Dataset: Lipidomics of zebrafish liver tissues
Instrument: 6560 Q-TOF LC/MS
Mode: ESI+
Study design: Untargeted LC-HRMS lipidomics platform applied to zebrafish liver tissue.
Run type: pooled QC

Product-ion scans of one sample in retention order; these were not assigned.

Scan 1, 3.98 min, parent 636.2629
89.0633 [0.130]
100.1118 [1.000]
177.1111 [0.125]

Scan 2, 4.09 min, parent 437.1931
111.0460 [0.335]
133.0849 [0.766]
209.1178 [0.380]
227.0875 [0.256]
273.1773 [1.000]
273.9439 [0.649]
355.1845 [0.088]

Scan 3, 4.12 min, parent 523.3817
104.1077 [1.000]
122.0473 [0.038]
134.0872 [0.124]
166.0601 [0.091]
184.0744 [0.709]
341.3087 [0.055]
385.2931 [0.077]
506.3630 [0.140]

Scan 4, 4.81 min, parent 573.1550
89.0574 [0.970]
135.0945 [0.286]
237.0753 [0.397]
273.2412 [1.000]
307.1866 [0.341]
361.0557 [0.428]
409.2287 [0.888]
416.2532 [0.386]
468.3473 [0.371]
484.0856 [0.188]
491.2364 [0.928]
555.4160 [0.211]
556.4117 [0.944]
557.4217 [0.471]

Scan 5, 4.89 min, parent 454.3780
64.9765 [0.425]
141.0913 [1.000]
227.0858 [0.304]
372.1637 [0.470]
373.1962 [0.666]

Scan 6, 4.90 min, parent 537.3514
73.0658 [0.016]
147.0662 [0.024]
190.9969 [0.023]
196.1402 [0.015]
207.0328 [0.412]
223.0631 [1.000]
266.9962 [0.020]
281.0512 [0.701]
281.1727 [0.019]
283.2623 [0.020]
326.9582 [0.031]
400.9861 [0.045]
415.0369 [0.094]
503.1013 [0.038]

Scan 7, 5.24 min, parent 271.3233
106.9639 [0.148]
134.0607 [0.031]
149.0436 [0.123]
271.3206 [1.000]

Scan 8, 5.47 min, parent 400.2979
71.0862 [0.605]
123.0425 [0.941]
183.0610 [0.481]
253.1374 [0.340]
313.2359 [1.000]

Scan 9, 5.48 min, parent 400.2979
88.0799 [1.000]
95.0852 [0.853]
104.9916 [0.192]
111.0424 [0.254]
123.0426 [0.779]
183.1033 [0.252]
274.1758 [0.358]
400.2935 [0.500]

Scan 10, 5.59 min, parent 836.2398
73.0485 [0.095]
147.0686 [0.114]
221.0827 [0.450]
223.0658 [0.398]
266.9967 [0.333]
341.0182 [0.637]
355.0677 [1.000]
356.0689 [0.362]
371.0974 [0.167]
400.9780 [0.103]
429.0886 [0.310]
549.0175 [0.139]
575.4976 [0.091]
798.4737 [0.106]

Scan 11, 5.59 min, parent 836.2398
147.0625 [0.161]
223.0637 [0.181]
281.0500 [0.298]
295.1003 [0.258]
297.0786 [0.181]
355.0686 [0.710]
356.0731 [0.255]
371.0993 [1.000]
429.0887 [0.700]
430.0890 [0.238]
575.4979 [0.188]
576.5102 [0.209]
609.9896 [0.156]
801.1594 [0.216]

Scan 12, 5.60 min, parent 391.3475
71.0862 [0.162]
91.0524 [0.100]
149.0222 [1.000]
298.3408 [0.055]

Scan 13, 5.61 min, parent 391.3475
71.0855 [0.256]
149.0226 [1.000]
150.0266 [0.183]
167.0343 [0.165]
308.1375 [0.046]

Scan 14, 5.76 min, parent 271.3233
140.1162 [1.000]
197.0789 [0.188]

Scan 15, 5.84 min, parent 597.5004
73.0629 [0.117]
89.0614 [0.408]
100.1117 [1.000]
101.0622 [0.109]
221.0667 [0.094]
241.0867 [0.064]
276.2073 [0.044]
276.7237 [0.071]
309.1494 [0.041]
355.0693 [0.091]
498.2296 [0.050]

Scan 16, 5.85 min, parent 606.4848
76.0763 [1.000]
77.0817 [0.030]
100.1104 [0.118]
341.0244 [0.027]
369.1517 [0.033]
415.2317 [0.042]
430.0868 [0.068]
466.2278 [0.058]
521.3823 [0.077]
525.8107 [0.035]
570.5226 [0.032]

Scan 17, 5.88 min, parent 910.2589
83.0512 [0.160]
281.0503 [0.256]
283.0186 [0.627]
284.0242 [0.174]
326.9670 [0.225]
341.0184 [0.331]
355.0702 [1.000]
371.0990 [0.469]
429.0863 [0.365]
445.1184 [0.328]
579.1026 [0.127]
649.5107 [0.345]
827.5428 [0.156]
828.5410 [0.218]

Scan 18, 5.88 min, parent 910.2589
147.0641 [0.098]
149.0419 [0.107]
203.0497 [0.105]
281.0501 [0.337]
282.0523 [0.286]
283.0161 [0.175]
295.1017 [0.198]
355.0714 [1.000]
356.0715 [0.151]
371.0977 [0.128]
429.0883 [0.556]
637.0863 [0.178]
650.5137 [0.227]
903.4815 [0.100]

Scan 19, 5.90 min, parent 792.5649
90.0631 [0.098]
184.0733 [1.000]
223.0608 [0.071]
237.0781 [0.228]
238.0796 [0.071]
239.0771 [0.066]
281.0538 [0.150]
294.9461 [0.086]
356.0698 [0.080]
357.0643 [0.176]
358.0704 [0.077]
372.0987 [0.136]
429.0902 [0.201]
505.1069 [0.067]

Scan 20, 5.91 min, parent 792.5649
184.0736 [1.000]
281.0493 [0.315]
282.0526 [0.106]
284.0475 [0.083]
310.1979 [0.082]
371.0977 [0.142]
372.1020 [0.150]
373.0997 [0.074]
413.2275 [0.142]
430.0927 [0.092]
431.0864 [0.211]
446.1181 [0.151]
489.0521 [0.102]
493.0310 [0.110]

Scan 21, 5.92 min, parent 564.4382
69.0716 [0.046]
85.1029 [0.195]
97.1004 [0.076]
97.1138 [0.055]
102.9832 [0.564]
120.9951 [1.000]
133.0482 [0.091]
193.0132 [0.096]
197.0774 [0.190]
251.0538 [0.035]
357.1328 [0.104]

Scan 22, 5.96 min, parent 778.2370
104.1039 [0.185]
146.9793 [0.146]
184.0730 [1.000]
186.0731 [0.186]
223.0656 [0.518]
281.0516 [0.172]
297.0862 [0.156]
355.0702 [0.877]
371.0984 [0.320]
445.1169 [0.194]
505.0739 [0.192]
594.4580 [0.153]
595.4657 [0.242]
719.4615 [0.170]

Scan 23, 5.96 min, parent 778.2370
98.9836 [0.424]
184.0697 [0.420]
223.0635 [0.178]
281.0439 [0.278]
297.0810 [0.216]
355.0638 [0.469]
356.0674 [0.200]
371.0997 [1.000]
372.1038 [0.471]
429.0851 [0.305]
430.0933 [0.299]
445.1161 [0.616]
446.1269 [0.168]
778.2267 [0.317]

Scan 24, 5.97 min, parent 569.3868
103.0748 [0.654]
131.0705 [0.492]
140.0661 [1.000]
221.1385 [0.380]
270.2842 [0.243]
371.2223 [0.700]
487.3685 [0.259]
508.1336 [0.249]
524.5066 [0.439]
569.3826 [0.576]

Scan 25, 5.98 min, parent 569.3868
145.0985 [0.261]
225.1106 [0.288]
337.9565 [0.237]
371.2233 [0.254]
426.8945 [0.151]
553.4382 [0.332]
569.3827 [1.000]

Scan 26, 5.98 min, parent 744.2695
147.0667 [0.088]
157.0841 [0.088]
223.0613 [0.123]
298.3467 [0.195]
341.0177 [0.126]
355.0688 [0.213]
371.1002 [0.122]
372.1020 [0.176]
429.0891 [1.000]
430.0754 [0.133]
445.1189 [0.075]
489.0568 [0.064]
490.0727 [0.102]
561.5119 [0.061]

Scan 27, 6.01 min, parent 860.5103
184.0704 [0.079]
208.0022 [0.048]
282.0444 [0.032]
619.4722 [0.042]
621.4760 [0.066]
719.4658 [0.074]
743.4582 [0.229]
778.5337 [0.138]
779.5314 [0.041]
783.4973 [0.040]
801.4174 [0.038]
801.4572 [0.086]
802.5327 [1.000]
803.5408 [0.122]

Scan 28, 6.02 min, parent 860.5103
164.0065 [0.097]
207.9979 [0.052]
219.1217 [0.048]
229.1422 [0.136]
279.1574 [0.121]
487.2162 [0.043]
681.1639 [0.051]
743.4568 [0.134]
778.5340 [0.208]
802.5363 [0.316]
803.5281 [0.026]
860.5001 [1.000]

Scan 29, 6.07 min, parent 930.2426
357.0652 [0.606]
375.0921 [0.863]
433.0861 [0.496]
807.9150 [0.418]
835.9704 [0.225]
871.5162 [1.000]

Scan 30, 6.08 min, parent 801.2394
86.0972 [0.358]
89.0585 [0.211]
133.0634 [0.074]
146.9832 [0.138]
163.1297 [0.089]
175.1073 [0.052]
273.2579 [0.044]
277.1098 [0.059]
313.2717 [0.061]
489.0569 [0.078]
619.4710 [1.000]
622.1503 [0.103]
743.4594 [0.795]

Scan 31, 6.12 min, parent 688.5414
64.9761 [0.165]
89.0597 [0.369]
184.0706 [0.309]
327.2521 [1.000]
366.3678 [0.205]
372.1042 [0.125]
373.0983 [0.048]
401.2929 [0.108]
503.3080 [0.350]
504.3041 [0.118]
527.3909 [0.313]
600.8311 [0.179]

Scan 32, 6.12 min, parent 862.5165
60.0444 [0.253]
86.0974 [0.130]
97.0285 [0.125]
564.0739 [0.046]
565.0611 [0.081]
711.1033 [0.043]
780.5374 [0.059]
804.5621 [0.094]
862.5123 [1.000]

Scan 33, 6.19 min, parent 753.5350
86.0972 [0.574]
146.9828 [0.747]
429.0939 [0.154]
500.3110 [0.157]
545.8601 [0.046]
549.4923 [0.140]
571.4703 [0.714]
612.5157 [0.136]
695.4630 [1.000]

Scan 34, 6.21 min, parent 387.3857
69.0715 [0.015]
91.0542 [1.000]
109.0629 [0.016]
134.0955 [0.016]
296.3322 [0.752]

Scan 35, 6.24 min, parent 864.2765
91.0533 [0.197]
147.0657 [0.108]
184.0729 [0.956]
221.0868 [0.269]
237.0793 [0.200]
266.9968 [0.129]
281.0492 [0.146]
341.0179 [0.081]
355.0688 [0.200]
371.0989 [0.127]
429.0869 [0.096]
445.1179 [0.144]
599.4850 [0.122]
806.5703 [1.000]

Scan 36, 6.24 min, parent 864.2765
184.0744 [0.447]
355.0690 [0.304]
371.1047 [0.073]
429.0898 [0.233]
431.0687 [0.070]
445.1195 [0.114]
519.1444 [0.054]
805.2043 [0.062]
806.5714 [1.000]
807.5789 [0.068]
815.2179 [0.098]
816.2111 [0.064]
829.2234 [0.059]
839.5142 [0.074]

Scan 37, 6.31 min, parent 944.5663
146.9819 [0.042]
416.0334 [0.064]
671.4923 [0.127]
721.4805 [0.101]
723.4517 [0.042]
780.5491 [1.000]
780.9079 [0.068]
806.5676 [0.169]
828.5613 [0.063]
831.5744 [0.081]
863.5610 [0.090]
871.5367 [0.112]
940.5075 [0.229]

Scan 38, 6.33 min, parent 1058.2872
149.0414 [0.281]
221.0816 [0.536]
281.0507 [1.000]
341.0197 [0.618]
355.0694 [0.806]
371.1026 [0.461]
400.9847 [0.227]
429.0891 [0.761]
430.0883 [0.329]
445.1128 [0.232]
474.9998 [0.322]
505.0867 [0.280]
547.3174 [0.222]
780.5508 [0.587]

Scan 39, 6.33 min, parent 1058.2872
221.0819 [0.326]
281.0508 [0.343]
355.0694 [0.746]
356.0720 [0.226]
371.0994 [1.000]
429.0845 [0.525]
445.1141 [0.624]
475.0036 [0.203]
489.0582 [0.196]
637.0863 [0.299]
781.9092 [0.260]
785.1280 [0.386]
801.1651 [0.379]
1058.2983 [0.267]

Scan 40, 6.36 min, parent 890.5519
146.9823 [1.000]
281.0497 [0.667]
415.0285 [0.719]
627.5310 [0.497]
637.9000 [0.311]
747.4885 [0.785]
758.5735 [0.195]
771.4957 [0.274]
775.5944 [0.542]
806.5653 [0.366]
808.5801 [0.724]
829.5510 [0.276]
833.5604 [0.344]
874.1149 [0.154]

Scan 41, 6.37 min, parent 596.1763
81.0674 [0.184]
107.0825 [0.223]
149.1055 [0.227]
208.0287 [0.154]
221.0840 [0.652]
266.9978 [0.598]
281.0539 [0.164]
326.9699 [0.159]
339.2762 [0.173]
355.0689 [1.000]
356.0686 [0.140]
400.9874 [0.098]
415.0290 [0.191]
453.3978 [0.684]

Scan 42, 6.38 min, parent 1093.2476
86.0968 [0.075]
101.0590 [0.127]
721.4717 [0.051]
771.4881 [0.055]
780.5397 [0.063]
833.5912 [0.082]
1093.2356 [1.000]

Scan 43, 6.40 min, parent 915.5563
100.1105 [0.238]
281.0486 [0.212]
431.0773 [0.103]
570.5555 [0.082]
648.4986 [0.086]
671.0060 [0.130]
771.4894 [0.105]
775.5797 [0.142]
830.5640 [1.000]
831.5717 [0.136]
833.5930 [0.401]
856.5736 [0.152]
857.5804 [0.078]

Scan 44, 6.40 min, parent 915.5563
358.0628 [0.594]
431.0841 [0.434]
667.1452 [0.298]
805.5502 [0.301]
830.5740 [1.000]
831.5704 [0.269]
853.4297 [0.509]
895.4755 [0.181]

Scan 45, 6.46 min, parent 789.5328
164.0084 [0.079]
186.0746 [0.024]
265.2459 [0.024]
324.2082 [0.026]
460.1255 [0.032]
505.3157 [0.032]
533.3789 [0.026]
549.1492 [0.038]
647.5075 [0.023]
648.5029 [0.100]
746.4737 [0.044]
756.5406 [0.045]
784.5710 [0.075]
789.5238 [1.000]

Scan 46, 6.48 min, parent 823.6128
60.0805 [0.259]
184.0736 [0.299]
329.1715 [0.169]
519.3269 [0.769]
723.4807 [0.246]
782.5607 [1.000]
783.5742 [0.404]
784.5690 [0.345]
809.5787 [0.211]
815.5912 [0.165]

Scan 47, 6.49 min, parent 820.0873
86.0972 [0.285]
146.9826 [0.191]
184.0736 [0.689]
599.5045 [0.167]
673.5154 [0.190]
678.5515 [0.190]
723.4921 [0.293]
724.5001 [0.170]
761.5888 [0.385]
762.5931 [0.155]
782.5665 [1.000]
783.5725 [0.542]
797.5099 [0.283]
798.5128 [0.333]

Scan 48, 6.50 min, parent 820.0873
86.0956 [0.086]
146.9807 [0.058]
184.0717 [0.201]
677.5527 [0.037]
678.5556 [0.081]
679.5515 [0.038]
723.4941 [0.065]
725.4935 [0.047]
760.5877 [0.044]
761.5875 [0.278]
762.5905 [0.156]
782.5666 [1.000]
783.5684 [0.353]
784.5733 [0.115]

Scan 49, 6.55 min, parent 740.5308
73.0480 [0.065]
164.0085 [0.938]
255.1528 [0.091]
355.0664 [0.069]
415.0453 [0.030]
560.5418 [0.095]
577.5194 [0.119]
599.4951 [0.488]
697.4780 [0.313]
698.4833 [0.079]
740.5200 [1.000]

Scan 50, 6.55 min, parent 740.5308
159.0779 [0.095]
164.0057 [0.124]
213.1493 [0.039]
227.0703 [0.030]
277.1101 [0.026]
278.1075 [0.035]
577.5168 [0.060]
740.5197 [1.000]

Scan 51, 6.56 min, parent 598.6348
67.0544 [0.263]
314.3385 [0.301]
351.1381 [0.215]
598.6306 [1.000]

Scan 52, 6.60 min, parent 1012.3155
237.0793 [0.928]
281.0465 [0.461]
341.0187 [0.269]
355.0700 [1.000]
371.0995 [0.359]
372.1043 [0.262]
429.0885 [0.954]
445.1154 [0.643]
446.1179 [0.269]
503.1060 [0.723]
593.1544 [0.292]
623.0395 [0.184]
866.5658 [0.464]
963.2542 [0.275]

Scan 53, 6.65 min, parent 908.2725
73.0463 [0.191]
223.0658 [0.121]
281.0497 [0.308]
295.0669 [0.138]
341.0195 [0.395]
355.0692 [1.000]
356.0699 [0.136]
371.1014 [0.716]
372.1007 [0.103]
429.0901 [0.417]
430.0895 [0.122]
445.1197 [0.474]
503.1071 [0.186]
538.3951 [0.167]

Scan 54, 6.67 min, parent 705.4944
64.9769 [0.414]
223.0833 [0.840]
268.0023 [1.000]
689.5056 [0.394]
705.4930 [0.407]

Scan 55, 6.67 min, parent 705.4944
64.9773 [0.682]
147.1155 [0.046]
208.1191 [0.182]
399.1636 [0.069]
621.1174 [0.116]
685.4630 [0.100]
705.4862 [1.000]

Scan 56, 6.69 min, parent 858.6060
146.9816 [0.136]
208.0010 [0.070]
221.0825 [0.061]
267.0318 [0.148]
325.2097 [0.136]
429.0872 [0.091]
445.0923 [0.171]
498.9047 [0.122]
534.9670 [0.092]
653.5433 [0.115]
675.5352 [0.173]
676.5310 [0.113]
799.5215 [0.301]
858.6048 [1.000]

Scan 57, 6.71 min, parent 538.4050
73.0479 [0.096]
73.0643 [0.168]
133.0635 [0.070]
135.0796 [0.155]
147.0663 [0.068]
196.1354 [0.065]
209.1160 [0.311]
270.0045 [0.136]
281.1754 [0.051]
282.0553 [0.039]
282.1781 [0.071]
283.0494 [0.088]
538.3972 [1.000]

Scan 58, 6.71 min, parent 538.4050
173.0943 [0.067]
191.1064 [0.148]
209.1105 [0.098]
281.1736 [0.320]
283.0449 [0.033]
381.2100 [0.075]
505.1043 [0.056]
506.1163 [0.085]
522.3230 [0.019]
538.3977 [1.000]

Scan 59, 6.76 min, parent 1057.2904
223.0640 [0.112]
266.9976 [0.108]
281.0511 [0.284]
341.0182 [0.246]
355.0692 [0.781]
356.0714 [0.425]
371.1000 [1.000]
372.1022 [0.632]
429.0887 [0.512]
430.0904 [0.259]
445.1203 [0.540]
446.1209 [0.314]
503.1083 [0.093]
1057.2761 [0.127]

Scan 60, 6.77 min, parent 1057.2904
281.0500 [0.089]
297.0833 [0.079]
355.0694 [0.264]
356.0718 [0.160]
371.1008 [0.500]
372.1034 [0.235]
373.1011 [0.076]
429.0890 [0.108]
430.0902 [0.091]
445.1198 [0.300]
446.1200 [0.210]
447.1168 [0.039]
520.1409 [0.091]
1057.2769 [1.000]

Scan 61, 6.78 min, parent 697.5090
295.1004 [0.036]
363.2112 [0.069]
390.3329 [0.024]
615.4963 [1.000]
616.5007 [0.178]

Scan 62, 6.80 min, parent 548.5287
85.1013 [0.164]
107.0492 [1.000]
121.0622 [0.134]
149.0595 [0.717]
163.1093 [0.182]
167.0709 [0.127]
167.0926 [0.102]
205.1218 [0.126]
282.2808 [0.252]
419.3531 [0.966]
420.3576 [0.160]
475.4157 [0.829]
476.4137 [0.114]
530.5304 [0.270]

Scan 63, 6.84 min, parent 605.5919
299.2588 [0.651]
300.2573 [0.050]
346.3324 [0.559]
400.9883 [0.107]
517.4599 [0.157]
527.8953 [0.116]
549.7715 [0.071]
564.4696 [0.049]
570.5490 [1.000]
570.6607 [0.073]
571.1445 [0.052]
571.5481 [0.067]
587.5101 [0.053]

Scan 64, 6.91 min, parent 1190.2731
281.0504 [0.157]
297.0806 [0.190]
326.9607 [0.183]
355.0679 [0.370]
371.1000 [1.000]
429.0878 [0.369]
431.0681 [0.243]
445.1187 [0.176]
489.0558 [0.441]
490.0522 [0.187]
579.3577 [0.150]
653.1118 [0.157]
685.4318 [0.324]
710.7233 [0.316]

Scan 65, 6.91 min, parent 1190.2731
283.0453 [0.234]
355.0705 [0.757]
358.0506 [0.161]
371.1009 [0.569]
372.0977 [0.124]
445.1194 [0.407]
505.0897 [0.184]
506.0923 [0.180]
621.5219 [0.191]
711.1095 [0.154]
752.6617 [0.195]
801.1656 [0.220]
803.1360 [0.311]
1190.2612 [1.000]

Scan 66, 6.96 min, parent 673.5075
64.9751 [0.197]
343.1384 [0.121]
591.4935 [1.000]
592.5001 [0.199]
638.1980 [0.041]
639.5107 [0.165]
657.4995 [0.129]
673.5059 [0.048]

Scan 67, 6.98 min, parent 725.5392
104.9902 [0.148]
118.9699 [0.075]
350.8389 [0.138]
445.3972 [0.045]
551.5042 [0.048]
643.5277 [1.000]
644.5269 [0.036]
725.5387 [0.050]

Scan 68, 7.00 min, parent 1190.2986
221.0807 [0.195]
281.0543 [0.166]
282.0557 [0.119]
295.1033 [0.207]
355.0711 [0.621]
356.0680 [0.122]
371.0995 [1.000]
429.0855 [0.592]
445.1184 [0.197]
446.1187 [0.123]
503.1007 [0.446]
505.0975 [0.159]
563.0752 [0.206]
647.0334 [0.179]

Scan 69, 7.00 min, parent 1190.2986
281.0520 [0.296]
297.0799 [0.215]
355.0683 [1.000]
371.1019 [0.366]
372.1002 [0.233]
429.0887 [0.222]
445.1126 [0.286]
446.1172 [0.347]
519.1382 [0.328]
577.1191 [0.235]
579.1076 [0.675]
653.1221 [0.251]
1112.9852 [0.241]
1113.2805 [0.334]

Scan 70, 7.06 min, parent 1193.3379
201.1138 [0.907]
342.0131 [0.758]
343.0165 [0.422]
355.0688 [0.508]
356.0735 [0.481]
357.0666 [1.000]
358.0640 [0.272]
372.1026 [0.306]
429.0904 [0.812]
431.0844 [0.317]
434.0852 [0.313]
445.1192 [0.506]
447.1156 [0.405]
872.1422 [0.432]

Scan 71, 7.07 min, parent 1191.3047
73.0486 [0.302]
221.0838 [0.303]
281.0520 [0.218]
282.0505 [0.224]
355.0725 [1.000]
356.0694 [0.417]
371.1011 [0.422]
373.0965 [0.309]
429.0929 [0.526]
430.0867 [0.417]
431.0861 [0.400]
445.1170 [0.202]
447.1168 [0.184]
594.1602 [0.216]

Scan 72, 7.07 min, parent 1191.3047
139.0767 [0.193]
297.0923 [0.194]
355.0707 [0.345]
356.0705 [0.283]
357.0649 [0.332]
371.1002 [1.000]
372.1010 [0.489]
429.0887 [0.463]
430.0929 [0.217]
431.0877 [0.379]
432.0826 [0.405]
445.1195 [0.233]
503.0994 [0.225]
504.1074 [0.256]

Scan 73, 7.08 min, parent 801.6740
86.0956 [0.112]
122.1042 [0.077]
183.1013 [0.084]
184.0710 [0.394]
401.2150 [0.027]
415.0979 [0.038]
563.0748 [0.103]
657.9872 [0.051]
801.6795 [1.000]

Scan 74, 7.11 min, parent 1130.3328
223.0625 [0.144]
281.0497 [0.302]
327.9670 [0.076]
341.0202 [0.108]
355.0714 [0.836]
355.1208 [0.065]
371.1015 [1.000]
372.1022 [0.073]
429.0901 [0.535]
430.0890 [0.100]
445.1174 [0.605]
519.1379 [0.108]
610.9788 [0.084]
682.1251 [0.067]

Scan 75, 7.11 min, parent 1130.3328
281.0499 [0.497]
341.0183 [0.360]
355.0677 [0.650]
371.1011 [1.000]
429.0910 [0.176]
430.0933 [0.203]
445.1198 [0.526]
447.1009 [0.078]
505.0892 [0.121]
519.1436 [0.076]
520.1342 [0.128]
967.6383 [0.073]
1038.2168 [0.068]
1130.3160 [0.359]

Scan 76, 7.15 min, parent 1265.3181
221.0825 [0.661]
281.0516 [0.759]
282.0547 [0.519]
297.1009 [0.746]
355.0694 [1.000]
356.0732 [0.899]
357.0654 [0.567]
371.1017 [0.824]
372.1005 [0.995]
429.0890 [0.496]
430.0874 [0.561]
431.0900 [0.588]
445.1205 [0.614]
1188.3043 [0.420]

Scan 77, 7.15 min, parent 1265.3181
221.0822 [0.225]
283.0507 [0.276]
355.0708 [0.718]
356.0703 [0.729]
371.1005 [1.000]
372.0998 [0.245]
415.0313 [0.214]
429.0876 [0.582]
432.0819 [0.234]
445.1168 [0.269]
503.1085 [0.322]
505.1059 [0.471]
578.1265 [0.319]
1188.3007 [0.800]

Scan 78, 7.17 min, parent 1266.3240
73.0461 [0.798]
223.0835 [0.306]
268.0660 [0.240]
281.0515 [0.496]
355.0717 [0.724]
356.0717 [0.575]
371.1061 [0.405]
372.1008 [1.000]
373.0990 [0.647]
429.0906 [0.565]
430.0937 [0.599]
431.0843 [0.528]
445.1171 [0.871]
449.0907 [0.438]

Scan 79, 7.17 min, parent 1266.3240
223.0812 [0.197]
296.1068 [0.328]
355.0693 [0.832]
357.0647 [0.331]
358.0652 [0.193]
359.1562 [0.150]
371.1007 [0.445]
373.0964 [1.000]
429.0837 [0.278]
431.0851 [0.217]
445.1205 [0.169]
637.0923 [0.291]
802.1597 [0.146]
1189.3058 [0.554]

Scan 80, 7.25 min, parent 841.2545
73.0464 [0.152]
147.0668 [0.085]
184.0702 [0.062]
207.0320 [0.057]
221.0842 [0.084]
223.0632 [0.409]
281.0493 [0.160]
341.0171 [0.410]
355.0677 [1.000]
356.0692 [0.075]
371.1009 [0.257]
372.0961 [0.101]
429.0875 [0.272]
503.1048 [0.090]

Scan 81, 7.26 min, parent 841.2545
73.0464 [0.136]
221.0837 [0.102]
222.0889 [0.092]
281.0494 [0.452]
297.0819 [0.094]
341.0185 [0.164]
355.0683 [0.729]
356.0669 [0.109]
357.0624 [0.116]
371.1007 [1.000]
372.1030 [0.137]
429.0887 [0.348]
445.1214 [0.610]
503.1064 [0.282]

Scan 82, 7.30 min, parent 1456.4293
121.0498 [1.000]
355.0534 [0.309]
356.0650 [0.450]
369.1150 [0.155]
418.1857 [0.524]
429.0935 [0.513]
445.1142 [0.155]
503.0983 [0.120]
601.5161 [0.154]
623.0438 [0.172]
802.1591 [0.042]
804.9815 [0.251]

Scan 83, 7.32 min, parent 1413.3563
81.0330 [0.154]
89.1162 [0.180]
147.0669 [0.353]
281.0492 [0.254]
284.0569 [0.189]
355.0714 [1.000]
356.0700 [0.214]
371.1018 [0.417]
372.0990 [0.321]
429.0887 [0.610]
430.0908 [0.540]
445.1210 [0.901]
520.1359 [0.192]
521.1376 [0.165]

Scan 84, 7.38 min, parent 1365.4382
73.0474 [0.085]
281.0448 [0.443]
341.0175 [0.281]
355.0690 [0.336]
356.0751 [0.048]
371.1021 [0.658]
415.0353 [0.201]
429.0883 [0.366]
445.1213 [1.000]
503.1033 [0.511]
519.1390 [0.214]
549.0213 [0.252]
917.7209 [0.199]

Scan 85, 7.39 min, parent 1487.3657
73.0462 [0.262]
207.0316 [0.238]
281.0526 [0.269]
295.1015 [0.193]
297.0894 [0.160]
355.0702 [1.000]
356.0685 [0.500]
357.0794 [0.162]
371.0988 [0.422]
372.1029 [0.276]
430.0905 [0.220]
563.0746 [0.178]
638.0895 [0.165]
653.1204 [0.158]

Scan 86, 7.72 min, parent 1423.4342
73.0459 [0.080]
147.0653 [0.050]
207.0345 [0.069]
221.0838 [0.370]
281.0498 [0.275]
295.1026 [0.323]
341.0175 [0.088]
355.0700 [1.000]
369.1197 [0.154]
415.0359 [0.051]
429.0880 [0.945]
503.1071 [0.370]
577.1265 [0.094]
651.1422 [0.039]

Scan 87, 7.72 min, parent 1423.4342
73.0460 [0.137]
147.0677 [0.062]
207.0329 [0.062]
221.0831 [0.258]
281.0514 [0.433]
295.1023 [0.095]
341.0182 [0.116]
355.0703 [1.000]
369.1187 [0.306]
429.0897 [0.943]
475.0042 [0.045]
489.0539 [0.077]
503.1071 [0.482]
577.1232 [0.043]

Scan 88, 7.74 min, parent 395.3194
85.1000 [0.017]
89.0577 [0.234]
133.0856 [0.110]
151.0973 [0.029]
177.1142 [0.050]
195.1202 [0.108]
196.1275 [0.087]
239.1491 [1.000]
379.3048 [0.026]

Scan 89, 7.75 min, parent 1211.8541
147.0647 [0.182]
281.0511 [0.372]
295.1027 [0.114]
341.0159 [0.219]
355.0701 [1.000]
356.0702 [0.255]
371.1029 [0.724]
372.1041 [0.293]
415.0305 [0.164]
429.0880 [0.767]
430.0859 [0.146]
445.1202 [0.360]
503.1034 [0.157]
504.1055 [0.117]

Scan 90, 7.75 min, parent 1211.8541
73.0459 [0.179]
281.0510 [0.201]
295.1027 [0.079]
298.0858 [0.059]
341.0144 [0.091]
355.0689 [0.636]
356.0674 [0.157]
371.1009 [1.000]
372.1029 [0.177]
429.0878 [0.116]
445.1218 [0.373]
446.1226 [0.108]
503.1107 [0.130]
519.1380 [0.054]

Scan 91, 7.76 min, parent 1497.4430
73.0477 [0.056]
90.0903 [0.044]
147.0644 [0.122]
221.0835 [0.509]
281.0497 [0.320]
295.1041 [0.266]
355.0702 [1.000]
369.1249 [0.169]
415.0333 [0.109]
429.0889 [0.909]
445.1151 [0.087]
503.1131 [0.364]
577.1302 [0.056]
933.1569 [0.084]
